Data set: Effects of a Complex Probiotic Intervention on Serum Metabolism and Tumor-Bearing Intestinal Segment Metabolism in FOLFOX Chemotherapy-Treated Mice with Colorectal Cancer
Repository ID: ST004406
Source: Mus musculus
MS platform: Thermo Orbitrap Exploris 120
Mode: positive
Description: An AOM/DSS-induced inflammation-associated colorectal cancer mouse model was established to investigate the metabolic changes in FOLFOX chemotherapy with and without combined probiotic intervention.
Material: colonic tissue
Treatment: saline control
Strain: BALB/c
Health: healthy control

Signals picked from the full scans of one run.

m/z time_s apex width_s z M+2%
714.561 103 8.7e5 3 2 -
722.547 103 6.1e5 3 2 -
1004.628 103 6.0e5 4 - -
80.618 103 5.7e5 4 - -
142.035 103 5.7e5 25 - -
735.572 103 4.8e5 30 1 -
368.279 103 4.2e5 5 - -
1065.846 103 4.1e5 3 2 -
82.393 103 4.0e5 4 - -
1077.343 103 3.1e5 3 - -
761.629 103 2.9e5 4 - -
175.895 103 2.7e5 4 - -
713.555 103 2.5e5 3 - -
558.332 103 2.3e5 3 - -
986.638 103 2.1e5 4 - -
80.729 103 2.1e5 3 - -
391.777 103 2.0e5 3 - -
575.387 103 2.0e5 3 - -
82.504 103 1.9e5 3 - -
78.510 103 1.8e5 3 - -
77.951 104 2.8e6 4 - -
532.375 104 1.4e6 4 1 -
78.063 104 1.2e6 4 - -
704.513 104 1.1e6 3 - -
167.048 104 5.4e5 24 - -
726.056 104 4.7e5 3 - -
410.290 104 3.3e5 4 - -
594.351 104 3.3e5 3 - -
781.549 104 3.0e5 4 - -
118.086 104 2.8e5 30 - -
610.325 104 2.6e5 4 - -
592.336 104 2.5e5 4 - -
98.975 104 2.5e5 13 - -
222.055 104 2.1e5 9 - -
152.056 104 2.0e5 3 - -
383.789 104 1.8e5 3 - -
140.002 104 2.6e6 30 - -
87.044 104 2.1e6 5 - -
530.359 104 1.6e6 4 1 -
183.061 104 7.5e5 21 - -
542.358 104 4.7e5 4 - -
76.618 104 4.4e5 4 - -
711.543 104 4.0e5 3 - -
687.541 104 4.0e5 4 - -
148.042 104 3.8e5 7 - -
727.515 104 3.5e5 3 - -
154.167 104 2.8e5 4 - -
837.537 104 2.7e5 3 - -
371.264 104 2.1e5 3 - -
201.087 104 1.8e5 3 - -
100.112 104 1.7e5 25 - -
344.279 105 2.4e6 3 1 -
590.320 105 1.9e6 4 1 -
606.294 105 1.5e6 4 1 -
518.360 105 1.2e6 3 1 -
550.386 105 1.1e6 4 - -
545.322 105 1.1e6 3 - -
516.342 105 7.0e5 3 - -
158.012 105 6.7e5 25 - -
1011.713 105 6.4e5 3 - -
697.523 105 6.4e5 3 - -
75.061 105 5.9e5 4 - -
634.480 105 5.3e5 3 - -
328.103 105 5.1e5 3 - -
104.992 105 5.0e5 27 - -
564.413 105 3.9e5 3 - -
602.392 105 3.9e5 3 - -
713.498 105 3.4e5 3 - -
330.263 105 2.7e5 4 - -
206.064 105 2.1e5 5 - -
76.730 105 1.8e5 3 - -
178.134 106 2.6e6 4 1 -
147.091 106 2.0e6 3 1 -
1049.692 106 1.1e6 3 1 -
514.327 106 9.0e5 3 - -
584.310 106 7.7e5 3 - -
526.328 106 4.6e5 3 - -
630.449 106 4.5e5 4 - -
337.237 106 4.4e5 5 - -
924.560 106 3.6e5 3 - -
1089.683 106 2.9e5 3 - -
1035.671 106 2.6e5 4 - -
75.172 106 2.3e5 3 - -
160.045 106 1.5e5 7 - -
1023.676 107 2.6e6 3 1 -
528.307 107 1.9e6 4 1 24
1027.705 107 1.1e6 4 - -
673.528 107 9.7e5 5 1 -
972.684 107 7.4e5 3 - -
628.432 107 7.2e5 3 - -
1047.675 107 6.7e5 3 - -
232.173 107 5.5e5 7 - -
632.467 107 4.8e5 4 - -
661.527 107 4.5e5 3 - -
130.159 107 4.2e5 31 - -
512.309 107 3.9e5 3 - -
620.462 107 3.9e5 4 - -
510.294 107 3.8e5 3 - -
206.077 107 2.5e5 7 - -
309.090 107 2.2e5 4 - -
594.449 107 2.1e6 4 1 -
1025.690 107 1.9e6 3 1 -
969.665 107 1.3e6 3 1 -
1009.658 107 1.3e6 3 1 -
1007.641 107 1.2e6 3 - -
831.693 107 9.5e5 4 1 -
951.616 107 8.5e5 3 - -
957.664 107 7.7e5 3 - -
342.264 107 5.4e5 4 - -
626.419 107 5.1e5 3 - -
561.314 107 4.6e5 3 - -
954.636 107 4.5e5 3 - -
90.055 107 4.3e5 71 - -
200.996 107 4.1e5 23 - -
542.323 108 2.2e6 4 1 -
989.598 108 1.0e6 2 - -
558.322 108 9.4e5 4 - -
1057.752 108 7.0e5 3 - -
120.087 108 6.6e5 3 - -
1005.630 108 5.7e5 7 1 -
539.399 108 5.6e5 3 - -
829.677 108 5.0e5 5 - -
548.275 108 5.0e5 3 - -
647.512 108 3.7e5 3 - -
120.338 108 2.4e5 3 - -
199.039 108 1.5e5 9 - -
310.147 108 1.5e5 4 - -
999.676 108 2.5e6 3 1 -
985.654 108 2.2e6 3 1 -
598.387 108 1.4e6 3 1 -
915.619 108 1.4e6 3 1 -
941.636 108 1.4e6 3 1 -
965.595 108 1.0e6 3 - -
199.001 108 1.0e6 27 - -
984.645 108 8.4e5 5 - -
476.313 108 8.3e5 5 - -
627.533 108 7.9e5 3 - -
590.418 108 6.4e5 3 - -
949.600 108 5.7e5 3 - -
546.303 108 5.1e5 3 - -
199.999 108 5.0e5 24 - -
510.391 108 4.8e5 4 - -
564.247 108 4.2e5 3 - -
482.403 108 2.3e5 23 - -
566.418 109 2.6e6 3 1 -
249.126 109 2.6e6 3 - -
925.603 109 2.2e6 3 1 -
112.050 109 1.8e6 5 - -
596.370 109 8.7e5 3 - -
558.295 109 6.9e5 3 - -
979.605 109 5.7e5 3 - -
228.098 109 4.3e5 3 - -
184.077 109 3.2e5 5 - -
89.107 109 1.8e5 29 - -
564.402 110 2.7e6 3 1 -
184.073 110 1.9e6 11 - -
957.627 110 1.9e6 2 - -
504.308 110 1.8e6 4 1 -
534.296 110 1.7e6 3 - -
492.308 110 1.6e6 3 1 -
745.585 110 1.5e6 4 1 29
484.279 110 8.4e5 4 - -
939.582 110 6.8e5 3 - -
923.584 110 6.7e5 3 - -
100.179 110 6.3e5 3 - -
500.253 110 4.9e5 3 - -
1029.718 110 3.7e5 5 - -
812.611 110 2.2e5 10 - -
830.681 110 2.2e5 4 - -
889.603 110 1.6e6 3 1 -
97.288 110 1.2e6 3 - -
562.386 110 1.2e6 4 - -
897.569 110 9.1e5 3 - -
931.610 110 7.9e5 5 1 -
516.304 110 7.4e5 3 - -
474.295 110 6.3e5 4 - -
490.269 110 4.5e5 4 - -
1011.673 110 4.0e5 5 - -
759.636 110 3.0e5 3 - -
128.082 110 2.5e5 31 - -
590.453 111 2.4e6 3 1 -
578.452 111 1.6e6 3 - -
362.113 111 1.4e6 3 - -
588.343 111 1.2e6 3 - -
560.369 111 1.2e6 3 - -
873.572 111 1.2e6 3 - -
490.292 111 7.7e5 3 - -
981.625 111 7.1e5 5 - -
86.096 111 3.3e5 4 - -
89.034 111 2.1e5 15 - -
1073.749 112 2.1e6 3 - -
812.542 112 1.7e6 4 1 -
836.542 112 1.5e6 5 1 -
492.367 112 1.5e6 3 1 -
558.355 112 7.1e5 3 - -
316.248 112 6.9e5 3 - -
586.327 112 5.9e5 3 - -
500.309 112 5.5e5 7 - -
588.437 112 4.3e5 3 - -
328.248 112 2.9e5 4 - -
